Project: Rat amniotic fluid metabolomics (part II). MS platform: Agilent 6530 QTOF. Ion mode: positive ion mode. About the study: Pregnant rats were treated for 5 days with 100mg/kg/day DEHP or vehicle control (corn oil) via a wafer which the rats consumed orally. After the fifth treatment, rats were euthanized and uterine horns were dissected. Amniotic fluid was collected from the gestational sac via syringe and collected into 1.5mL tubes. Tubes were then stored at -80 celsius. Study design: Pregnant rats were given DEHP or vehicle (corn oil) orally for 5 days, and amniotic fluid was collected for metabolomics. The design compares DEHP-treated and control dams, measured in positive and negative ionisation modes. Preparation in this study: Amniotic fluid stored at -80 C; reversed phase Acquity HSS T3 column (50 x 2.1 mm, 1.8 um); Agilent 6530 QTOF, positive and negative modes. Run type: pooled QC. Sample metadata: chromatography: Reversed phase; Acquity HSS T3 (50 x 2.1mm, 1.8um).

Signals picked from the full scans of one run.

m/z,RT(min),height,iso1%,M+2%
135.117,19.12,8.6e3,16,-
158.998,19.17,1.5e4,-,-
110.009,19.18,7.2e3,-,-
140.991,19.21,4.7e3,-,-
304.231,19.22,6.8e3,-,-
431.243,19.22,4.3e3,-,-
301.216,19.23,7.4e3,-,-
299.162,19.24,8.6e3,18,-
377.230,19.25,4.8e3,25,-
273.183,19.31,1.0e4,18,-
143.031,19.32,4.9e3,-,-
375.210,19.33,6.3e3,22,-
399.215,19.33,4.4e3,28,-
357.279,19.34,1.4e4,25,-
293.209,19.35,1.4e4,17,13
334.144,19.35,5.7e3,-,-
312.161,19.37,4.8e3,-,-
331.189,19.38,1.7e4,24,-
309.206,19.38,6.7e3,24,-
409.257,19.39,1.5e4,26,-
626.353,19.40,5.5e3,37,-
383.221,19.43,8.3e3,-,-
370.295,19.43,4.4e3,-,-
512.335,19.44,3.0e4,28,8
275.645,19.44,2.3e4,28,-
534.317,19.44,1.3e4,28,-
319.226,19.45,6.6e3,-,-
325.215,19.45,4.2e3,30,-
142.971,19.46,4.9e3,-,-
458.348,19.47,1.1e4,28,7
128.987,19.50,8.1e3,-,-
298.275,19.50,1.1e4,22,-
536.336,19.51,4.9e3,37,-
273.183,19.52,1.6e4,19,-
334.144,19.52,8.8e3,30,-
251.200,19.52,6.4e3,22,-
312.160,19.53,8.6e3,25,-
289.178,19.53,4.7e3,20,-
140.992,19.54,4.7e3,-,-
565.307,19.55,1.5e4,34,-
606.331,19.55,8.3e3,34,15
359.220,19.56,1.9e4,22,-
293.209,19.56,1.2e4,22,-
255.137,19.57,7.4e3,-,-
357.278,19.60,7.9e3,29,-
357.280,19.60,7.2e3,31,-
396.311,19.61,7.7e3,28,-
291.196,19.62,2.0e4,22,-
277.185,19.62,4.3e3,-,-
185.589,19.63,5.2e3,29,-
127.985,19.65,5.4e3,-,-
301.141,19.66,5.0e3,-,-
367.246,19.66,5.0e3,-,-
337.235,19.67,2.6e4,22,7
126.985,19.69,1.9e4,-,-
142.972,19.70,4.4e3,-,-
178.092,19.70,6.1e3,-,-
235.169,19.71,2.5e4,20,-
184.987,19.72,1.5e4,-,-
203.530,19.73,5.0e3,27,-
116.986,19.74,9.4e3,-,-
616.251,19.75,2.3e4,48,13
258.280,19.75,4.7e3,22,-
615.246,19.76,2.9e4,-,-
637.227,19.76,8.0e3,43,-
599.251,19.76,6.0e3,38,11
255.136,19.77,8.9e3,19,-
143.993,19.78,8.2e3,-,-
264.128,19.81,4.0e3,-,-
371.220,19.82,4.2e3,25,-
179.589,19.83,1.1e4,24,-
363.147,19.83,4.6e3,-,-
337.235,19.85,2.6e4,21,-
71.086,19.85,7.8e3,-,-
57.070,19.85,6.1e3,-,-
361.235,19.85,3.9e3,31,-
536.335,19.86,2.9e4,28,9
279.160,19.86,2.8e4,17,-
278.640,19.86,1.2e4,-,-
287.644,19.86,9.9e3,31,-
246.008,19.86,9.3e3,-,-
144.018,19.86,7.0e3,-,-
298.137,19.86,4.7e3,-,-
204.983,19.86,3.9e3,21,-
558.317,19.86,2.3e4,32,-
359.220,19.86,1.8e4,24,-
149.024,19.86,1.6e4,-,-
518.325,19.86,7.1e3,-,-
211.102,19.86,6.2e3,-,-
453.189,19.86,5.9e3,27,-
527.817,19.86,5.7e3,49,-
311.129,19.86,4.5e3,-,-
252.128,19.87,2.1e4,16,-
781.488,19.87,1.1e4,53,18
299.121,19.87,7.7e3,26,-
797.459,19.87,7.2e3,55,22
211.101,19.87,5.3e3,-,-
257.108,19.87,5.1e3,-,-
691.445,19.88,1.0e4,44,-
519.312,19.88,4.9e3,37,-
597.331,19.89,8.4e3,-,-
463.342,19.89,6.9e3,35,-
445.332,19.89,6.4e3,38,-
520.840,19.89,4.9e3,29,-
521.335,19.89,4.6e3,31,-
961.697,19.89,4.1e3,58,-
385.237,19.90,6.5e3,30,-
330.247,19.95,1.2e4,22,8
143.993,19.95,8.1e3,-,-
186.985,19.96,6.6e3,-,-
372.311,19.96,1.9e4,30,-
167.014,19.97,3.0e4,-,-
145.955,19.97,6.0e3,-,-
143.959,19.98,1.5e4,-,-
129.980,19.98,9.3e3,-,-
381.260,19.98,7.4e3,22,-
115.958,19.98,4.0e3,-,-
359.219,19.99,1.6e4,25,7
99.970,19.99,6.0e3,-,-
319.226,20.00,5.8e3,28,-
140.994,20.00,5.4e3,-,-
375.187,20.00,5.2e3,28,-
335.221,20.01,1.1e4,22,-
332.331,20.01,4.1e3,-,-
363.116,20.03,1.6e4,-,-
349.137,20.03,9.5e3,-,-
396.127,20.03,8.7e3,25,-
892.882,20.04,7.5e3,-,-
741.819,20.05,4.9e3,131,-
931.489,20.05,3.9e3,58,37
439.220,20.06,9.1e3,-,-
923.391,20.06,1.3e4,59,22
569.252,20.06,1.2e4,42,47
902.413,20.07,1.8e4,37,-
615.237,20.07,1.0e4,40,-
647.215,20.07,5.3e3,61,58
249.202,20.07,4.6e3,-,-
857.435,20.08,2.5e4,66,56
323.138,20.08,1.6e4,20,-
261.164,20.08,1.2e4,23,-
324.232,20.08,8.7e3,27,-
563.329,20.08,7.0e3,40,-
670.288,20.08,6.1e3,54,-
886.383,20.08,5.0e3,-,-
189.032,20.08,4.8e3,-,-
618.248,20.08,4.2e3,59,-
646.209,20.08,4.1e3,-,-
917.374,20.09,1.7e4,56,-
464.296,20.09,7.1e3,31,-
74.109,20.09,4.3e3,-,-
642.257,20.10,1.0e4,43,-
93.047,20.10,9.6e3,-,-
617.254,20.10,7.6e3,-,-
887.388,20.10,6.2e3,-,-
816.406,20.10,5.8e3,57,27
512.346,20.11,4.1e3,-,-
591.397,20.11,2.0e4,40,14
310.214,20.11,4.6e3,-,-
285.181,20.11,4.4e3,-,-
573.386,20.11,4.2e3,-,-
645.310,20.12,8.3e3,44,98
644.303,20.13,8.1e3,-,-
438.722,20.14,1.5e4,-,-
439.214,20.14,1.1e4,39,-
649.309,20.14,3.9e3,-,-
734.334,20.15,3.0e4,87,-
483.136,20.15,2.7e4,29,8
299.140,20.15,1.4e4,-,-
892.883,20.15,7.2e3,30,-
371.012,20.15,6.0e3,-,-
186.010,20.15,4.5e3,-,-
599.255,20.15,4.3e3,-,-
363.115,20.16,1.5e4,-,-
374.109,20.16,1.3e4,26,28
349.135,20.16,1.2e4,21,-
396.126,20.16,8.0e3,-,-
242.574,20.16,6.3e3,-,-
318.648,20.16,6.0e3,-,-
595.759,20.16,5.5e3,-,-
405.127,20.16,4.7e3,-,-
300.135,20.16,4.6e3,32,-
598.254,20.16,4.5e3,-,-
330.118,20.16,4.4e3,29,-
204.983,20.16,2.6e4,10,-
200.085,20.16,1.7e4,25,-
114.504,20.16,9.8e3,-,-
364.105,20.16,9.2e3,-,-
560.336,20.16,8.5e3,33,-
247.012,20.16,8.2e3,-,-
334.119,20.16,5.6e3,-,-
144.524,20.16,5.4e3,-,-
751.372,20.16,4.4e3,87,-
123.509,20.17,1.4e4,-,-
929.467,20.17,7.3e3,59,-
612.289,20.17,7.3e3,-,-
612.799,20.17,4.8e3,-,-
456.187,20.17,4.8e3,56,-
945.436,20.17,4.7e3,61,-
907.480,20.17,4.5e3,60,-
635.355,20.19,2.7e4,40,12
259.110,20.19,9.1e3,31,-
825.338,20.19,5.0e3,54,-
859.416,20.20,1.1e4,47,16
345.265,20.20,1.1e4,21,-
398.177,20.20,7.7e3,-,-
211.137,20.20,6.8e3,-,-
259.205,20.20,4.2e3,-,-
463.234,20.21,2.8e4,32,8
327.253,20.21,2.7e4,23,5
332.212,20.21,2.1e4,42,-
369.160,20.21,1.0e4,25,36
398.179,20.21,9.2e3,-,-
669.430,20.21,7.9e3,41,-
185.117,20.21,7.6e3,-,-
309.241,20.21,4.6e3,-,-
413.178,20.21,4.2e3,40,-
139.111,20.21,3.9e3,-,-
196.610,20.21,1.9e4,24,-
134.050,20.21,1.2e4,-,-
154.563,20.21,1.0e4,-,-
367.158,20.21,7.6e3,-,-
547.187,20.21,7.2e3,31,-
357.203,20.21,6.8e3,-,-
397.191,20.21,5.4e3,-,-
157.121,20.21,4.1e3,-,-
358.294,20.22,6.5e3,-,-
344.280,20.22,4.8e3,-,-
155.072,20.22,4.3e3,-,-
265.145,20.26,1.5e4,18,-
181.568,20.26,5.2e3,31,-
391.243,20.26,4.6e3,-,-
422.327,20.32,5.1e3,31,-
560.335,20.33,5.1e3,-,-
582.316,20.34,8.8e3,35,-
244.638,20.36,1.2e4,33,-
469.295,20.36,1.1e4,66,-
450.322,20.36,8.3e3,40,-
383.714,20.36,4.7e3,-,-
899.634,20.36,4.2e3,59,20
413.267,20.36,3.9e3,-,-
291.192,20.36,5.2e3,17,-
937.580,20.36,4.7e3,55,22
506.245,20.36,3.9e3,42,38
371.209,20.37,1.1e4,-,-
332.331,20.37,7.6e3,29,-
359.220,20.37,7.3e3,24,-
341.212,20.37,4.0e3,-,-
421.222,20.40,3.9e3,-,-
383.220,20.41,2.1e4,26,-
113.964,20.41,4.2e3,-,-
373.272,20.45,1.5e4,33,-
431.278,20.45,1.4e4,-,-
172.977,20.45,1.2e4,-,-
224.125,20.45,1.1e4,25,-
355.261,20.45,8.3e3,-,-
182.984,20.45,6.5e3,-,-
356.263,20.46,9.4e3,24,-
560.335,20.46,7.1e3,34,-
299.645,20.46,6.1e3,35,-
141.959,20.47,2.2e4,-,-
163.075,20.49,1.2e4,17,-
371.199,20.49,9.4e3,24,-
343.156,20.49,3.9e3,30,-
505.278,20.50,6.3e3,30,-
211.569,20.50,4.9e3,33,-
271.242,20.51,4.5e3,-,-
128.986,20.51,7.5e3,-,-
582.253,20.54,7.9e3,-,-
357.279,20.56,1.9e4,31,-
398.327,20.56,1.2e4,32,-
477.253,20.56,5.6e3,29,12
282.280,20.56,1.5e4,25,-
322.270,20.56,9.6e3,-,-
373.236,20.58,1.7e4,23,-
355.228,20.58,1.3e4,-,-
158.998,20.58,1.3e4,-,-
289.156,20.59,1.1e4,-,-
126.987,20.62,2.0e4,-,-
341.212,20.65,4.5e3,34,-
583.256,20.66,4.3e3,40,-
279.162,20.67,2.5e4,18,-
579.293,20.67,5.1e3,-,-
200.083,20.67,4.1e3,23,-
363.113,20.67,4.1e3,22,-
57.070,20.68,6.5e3,-,-
591.314,20.69,4.2e3,34,-
299.645,20.71,4.8e3,39,-
560.335,20.71,5.0e3,37,-
289.155,20.72,1.2e4,14,-
562.350,20.72,4.5e3,38,-
584.331,20.72,4.2e3,31,-
472.303,20.73,2.8e4,30,6
432.311,20.73,2.1e4,31,7
235.633,20.73,7.6e3,29,-
265.154,20.73,7.0e3,-,-
267.176,20.73,4.6e3,-,-
469.295,20.73,4.0e3,46,-
244.638,20.74,2.8e4,32,-
488.269,20.74,1.5e4,27,9
414.299,20.74,4.7e3,-,-
339.248,20.75,3.9e3,27,-
313.145,20.76,8.4e3,27,-
341.210,20.76,5.7e3,-,-
91.054,20.76,4.6e3,-,-
415.248,20.81,4.4e3,-,-
365.210,20.82,1.4e4,25,-
57.070,20.83,4.5e3,-,-
279.160,20.84,3.0e4,21,-
205.086,20.84,1.6e4,13,-
149.023,20.84,1.5e4,-,-
579.293,20.84,1.1e4,42,10
179.571,20.84,7.9e3,24,-
332.262,20.84,7.6e3,-,-
363.115,20.84,6.2e3,22,-
200.084,20.84,5.9e3,31,-
455.313,20.85,5.4e3,32,-
315.228,20.86,5.6e3,-,-
389.230,20.86,5.4e3,-,-
333.242,20.86,4.6e3,-,-
277.216,20.87,2.3e4,-,-
317.209,20.88,2.2e4,-,-
333.179,20.88,5.2e3,-,-
562.351,20.88,4.2e3,36,-
129.979,20.89,9.8e3,-,-
239.164,20.97,3.1e4,16,-
127.985,20.98,5.5e3,-,-
324.284,20.98,4.2e3,-,-
277.216,21.00,3.0e4,21,-
378.241,21.00,1.1e4,26,-
333.184,21.00,7.5e3,21,-
140.994,21.01,6.8e3,-,-
315.197,21.01,5.3e3,-,-
295.176,21.02,8.6e3,-,-
393.262,21.03,1.9e4,23,-
339.247,21.06,6.0e3,31,-
319.224,21.07,2.1e4,24,-
279.230,21.07,1.3e4,25,-
321.237,21.08,4.5e3,-,-
448.342,21.10,8.3e3,27,-
333.202,21.12,1.3e4,-,-
301.212,21.12,1.3e4,-,-
383.219,21.12,7.2e3,30,-
349.173,21.12,6.4e3,-,-
293.209,21.13,2.6e4,21,13
397.236,21.13,1.1e4,24,-
253.215,21.14,5.7e3,-,-
265.178,21.16,8.5e3,-,-
110.009,21.16,7.2e3,-,-
365.210,21.17,2.4e4,-,-
281.246,21.19,1.7e4,21,-
355.220,21.19,1.4e4,24,-
198.625,21.19,1.4e4,27,-
178.113,21.19,1.3e4,23,-
358.277,21.19,1.1e4,-,-
299.256,21.19,6.8e3,26,-
540.366,21.19,6.4e3,34,-
309.212,21.19,5.2e3,-,-
562.347,21.19,4.6e3,36,-
269.209,21.20,1.1e4,-,-
289.661,21.20,5.2e3,34,-
315.228,21.20,4.6e3,-,-
402.357,21.22,6.0e3,30,-
115.958,21.22,4.3e3,-,-
301.215,21.23,1.7e4,-,-
341.210,21.24,2.7e4,25,-
393.307,21.24,8.3e3,31,-
357.183,21.24,5.7e3,-,-
413.267,21.24,4.4e3,-,-
371.326,21.25,7.6e3,-,-
372.347,21.26,2.8e4,30,-
383.222,21.27,1.2e4,24,-
143.993,21.28,9.5e3,-,-
385.236,21.30,7.4e3,22,20
278.143,21.30,6.4e3,-,-
237.118,21.30,4.9e3,-,-
468.310,21.31,3.0e4,26,6
253.632,21.31,2.2e4,29,-
422.325,21.31,6.2e3,31,-
490.292,21.32,1.8e4,29,-
116.986,21.32,1.2e4,-,-
357.189,21.34,5.0e3,-,-
255.231,21.36,1.1e4,-,-
313.235,21.36,9.6e3,21,-
311.194,21.36,7.9e3,24,-
279.224,21.36,6.3e3,-,-
247.227,21.36,5.9e3,17,-
367.230,21.37,5.0e3,-,-
450.359,21.40,6.5e3,-,-
332.200,21.40,5.6e3,-,-
333.205,21.40,5.4e3,-,-
315.195,21.41,7.2e3,-,-
417.266,21.41,4.0e3,40,-
421.233,21.42,1.5e4,20,-
397.236,21.42,1.2e4,26,-
345.208,21.43,1.4e4,-,-
399.250,21.43,5.0e3,-,-
360.363,21.43,4.5e3,-,-
341.210,21.44,2.2e4,23,-
301.216,21.44,2.0e4,23,-
357.184,21.44,5.0e3,-,-
